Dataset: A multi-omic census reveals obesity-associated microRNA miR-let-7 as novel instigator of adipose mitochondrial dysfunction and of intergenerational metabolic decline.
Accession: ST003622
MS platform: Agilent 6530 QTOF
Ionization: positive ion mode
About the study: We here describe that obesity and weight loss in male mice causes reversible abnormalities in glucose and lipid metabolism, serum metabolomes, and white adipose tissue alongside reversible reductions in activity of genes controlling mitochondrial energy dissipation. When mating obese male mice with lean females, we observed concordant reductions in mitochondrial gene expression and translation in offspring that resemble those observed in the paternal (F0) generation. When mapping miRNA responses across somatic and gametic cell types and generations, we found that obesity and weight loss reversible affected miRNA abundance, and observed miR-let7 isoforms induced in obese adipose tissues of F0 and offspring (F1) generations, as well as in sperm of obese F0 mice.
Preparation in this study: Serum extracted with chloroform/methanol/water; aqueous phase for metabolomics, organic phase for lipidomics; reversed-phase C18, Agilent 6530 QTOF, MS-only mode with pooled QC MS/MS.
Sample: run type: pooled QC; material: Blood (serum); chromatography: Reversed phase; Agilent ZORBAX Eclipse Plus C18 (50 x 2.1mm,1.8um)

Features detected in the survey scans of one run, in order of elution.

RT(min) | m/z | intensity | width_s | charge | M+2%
3.29 | 147.076 | 8.3e2 | 14 | - | -
3.29 | 145.051 | 1.9e3 | 3 | - | -
3.29 | 224.127 | 1.9e3 | 16 | - | -
3.29 | 166.047 | 1.4e3 | 3 | - | -
3.29 | 180.990 | 1.3e3 | 24 | - | -
3.29 | 69.034 | 1.3e3 | 4 | - | -
3.29 | 126.051 | 1.1e3 | 4 | - | -
3.29 | 186.969 | 9.2e2 | 5 | - | -
3.30 | 131.928 | 9.7e2 | 2 | - | -
3.30 | 944.996 | 9.5e2 | 31 | - | -
3.30 | 183.987 | 1.2e3 | 14 | - | -
3.30 | 236.940 | 1.0e3 | 8 | - | -
3.31 | 181.993 | 8.7e2 | 3 | - | -
3.31 | 263.077 | 2.1e3 | 80 | - | -
3.31 | 174.954 | 8.4e2 | 14 | - | -
3.33 | 172.957 | 2.1e3 | 12 | - | -
3.33 | 91.505 | 1.4e3 | 23 | - | -
3.33 | 236.943 | 1.1e3 | 3 | - | -
3.33 | 419.314 | 1.0e3 | 10 | - | -
3.33 | 199.029 | 8.5e2 | 8 | - | -
3.34 | 140.962 | 9.3e2 | 4 | - | -
3.34 | 245.150 | 1.6e3 | 8 | - | -
3.34 | 131.930 | 1.1e3 | 17 | - | -
3.35 | 136.052 | 2.9e3 | 34 | - | -
3.35 | 320.096 | 4.6e3 | 3 | 1 | -
3.35 | 192.066 | 2.3e3 | 3 | - | -
3.35 | 298.113 | 1.7e3 | 3 | - | -
3.35 | 437.175 | 9.0e2 | 2 | - | -
3.36 | 336.071 | 2.2e3 | 3 | - | -
3.36 | 116.976 | 2.0e3 | 68 | - | -
3.36 | 146.071 | 1.1e3 | 4 | - | -
3.36 | 371.191 | 2.0e3 | 4 | - | -
3.37 | 152.027 | 9.5e2 | 3 | - | -
3.37 | 143.994 | 9.4e2 | 3 | - | -
3.37 | 160.074 | 9.0e2 | 5 | - | -
3.37 | 186.077 | 8.8e2 | 8 | - | -
3.38 | 145.047 | 2.1e3 | 42 | - | -
3.38 | 236.939 | 9.6e2 | 7 | - | -
3.39 | 146.077 | 1.9e3 | 5 | - | -
3.39 | 280.103 | 1.9e3 | 4 | - | -
3.39 | 186.973 | 1.0e3 | 4 | - | -
3.40 | 90.508 | 2.6e3 | 7 | - | -
3.40 | 156.043 | 2.2e3 | 26 | - | -
3.40 | 130.044 | 1.5e3 | 19 | - | -
3.40 | 367.150 | 4.4e3 | 3 | 1 | -
3.40 | 199.988 | 8.7e2 | 11 | - | -
3.41 | 110.010 | 2.3e3 | 78 | - | -
3.41 | 108.962 | 9.0e2 | 6 | - | -
3.41 | 257.966 | 8.6e2 | 2 | - | -
3.42 | 167.013 | 2.1e3 | 28 | - | -
3.42 | 173.078 | 1.3e3 | 8 | - | -
3.42 | 419.315 | 1.2e3 | 19 | - | -
3.42 | 342.186 | 1.0e3 | 4 | - | -
3.43 | 84.960 | 1.6e3 | 84 | - | -
3.43 | 197.998 | 9.5e2 | 6 | - | -
3.43 | 144.062 | 9.0e2 | 3 | - | -
3.44 | 143.992 | 1.0e3 | 4 | - | -
3.45 | 146.073 | 1.0e3 | 3 | - | -
3.45 | 156.968 | 9.6e2 | 3 | - | -
3.45 | 505.225 | 5.5e3 | 3 | 1 | -
3.45 | 136.051 | 2.8e3 | 4 | - | -
3.45 | 172.955 | 1.5e3 | 3 | - | -
3.45 | 100.157 | 1.3e3 | 11 | - | -
3.46 | 184.987 | 1.4e3 | 4 | - | -
3.46 | 392.170 | 2.6e3 | 1 | - | -
3.46 | 113.962 | 9.8e2 | 8 | - | -
3.48 | 378.132 | 3.8e3 | 3 | - | -
3.48 | 210.050 | 3.1e3 | 3 | - | -
3.48 | 250.041 | 1.5e3 | 3 | - | -
3.48 | 385.085 | 3.4e3 | 3 | 1 | -
3.48 | 550.162 | 3.2e3 | 2 | 1 | -
3.48 | 534.190 | 2.3e3 | 2 | 1 | -
3.48 | 572.141 | 1.9e3 | 3 | 1 | -
3.48 | 369.115 | 1.5e3 | 2 | - | -
3.48 | 685.279 | 1.2e3 | 2 | 1 | -
3.48 | 254.060 | 9.4e2 | 2 | - | -
3.48 | 331.166 | 8.3e2 | 3 | - | -
3.49 | 188.069 | 4.5e3 | 3 | - | -
3.49 | 266.011 | 3.8e3 | 4 | - | -
3.49 | 572.148 | 1.9e3 | 3 | 1 | -
3.49 | 265.819 | 1.8e3 | 2 | 3 | -
3.49 | 148.076 | 1.5e3 | 3 | - | -
3.49 | 520.204 | 1.3e3 | 2 | - | -
3.49 | 119.075 | 1.2e3 | 3 | - | -
3.49 | 190.109 | 1.2e3 | 3 | - | -
3.49 | 795.430 | 9.9e2 | 2 | - | -
3.49 | 556.171 | 8.8e2 | 3 | - | -
3.50 | 188.068 | 4.3e3 | 4 | - | -
3.50 | 79.055 | 1.4e3 | 3 | - | -
3.50 | 594.129 | 1.0e3 | 2 | 1 | -
3.50 | 407.065 | 1.0e3 | 3 | - | -
3.50 | 212.090 | 8.4e2 | 3 | - | -
3.50 | 298.113 | 8.4e2 | 2 | - | -
3.50 | 169.092 | 1.2e3 | 2 | - | -
3.51 | 105.068 | 1.4e3 | 2 | - | -
3.52 | 207.985 | 1.2e3 | 4 | - | -
3.52 | 321.059 | 9.7e2 | 3 | - | -
3.53 | 171.992 | 1.1e3 | 18 | - | -
3.53 | 82.022 | 8.3e2 | 4 | - | -
3.53 | 250.094 | 4.9e3 | 2 | 1 | -
